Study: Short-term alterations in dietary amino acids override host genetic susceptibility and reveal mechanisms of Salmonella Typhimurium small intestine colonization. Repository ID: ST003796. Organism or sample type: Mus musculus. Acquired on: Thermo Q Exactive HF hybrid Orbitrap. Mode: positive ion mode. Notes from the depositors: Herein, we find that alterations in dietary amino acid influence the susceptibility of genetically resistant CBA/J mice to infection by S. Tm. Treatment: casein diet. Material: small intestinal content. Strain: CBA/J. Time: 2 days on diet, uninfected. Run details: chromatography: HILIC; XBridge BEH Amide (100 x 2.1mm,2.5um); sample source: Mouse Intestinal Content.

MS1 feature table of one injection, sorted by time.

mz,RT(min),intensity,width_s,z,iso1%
125.9862,10.66,4.0e5,42,-,-
617.3234,10.67,3.1e6,5,1,26
639.3054,10.67,6.5e5,4,1,28
309.1760,10.68,1.1e6,5,-,-
77.2905,10.68,6.9e5,5,-,-
102.1278,10.68,4.3e5,28,-,-
353.2180,10.68,3.4e5,5,1,19
77.2900,10.68,1.4e6,9,-,-
74.0963,10.69,3.6e6,4,1,6
918.3977,10.69,9.7e5,6,2,94
309.1798,10.69,4.4e5,2,1,14
118.0861,10.70,8.8e5,3,-,-
293.1353,10.70,7.8e5,9,-,-
798.8157,10.70,3.3e5,4,-,-
776.8215,10.71,3.3e5,5,2,75
309.1570,10.72,1.0e6,3,-,-
975.3866,10.72,4.2e5,4,1,43
309.1611,10.73,1.2e6,2,-,-
102.1278,10.73,3.7e5,4,1,11
312.1775,10.75,3.5e5,7,-,-
410.2131,10.75,3.1e6,6,1,18
762.8239,10.75,9.8e5,6,2,69
118.0861,10.75,9.7e5,4,-,-
337.1714,10.76,4.7e5,10,-,-
434.2132,10.76,3.7e5,6,1,25
309.1764,10.76,3.8e5,3,-,-
288.1370,10.77,6.9e5,5,2,29
85.0288,10.77,6.2e5,3,-,-
575.2668,10.77,3.7e5,5,1,27
504.1920,10.78,7.9e5,6,-,-
97.0286,10.78,5.2e5,5,-,-
92.0372,10.79,3.2e5,47,-,-
102.1278,10.80,3.9e5,12,-,-
118.0861,10.82,9.6e5,4,-,-
385.1463,10.82,3.9e5,6,1,16
1008.3606,10.82,8.3e5,6,1,40
649.2181,10.83,1.6e6,9,1,29
741.3030,10.83,1.4e6,6,2,69
487.1655,10.83,1.1e6,9,1,22
76.0267,10.83,9.9e5,4,-,-
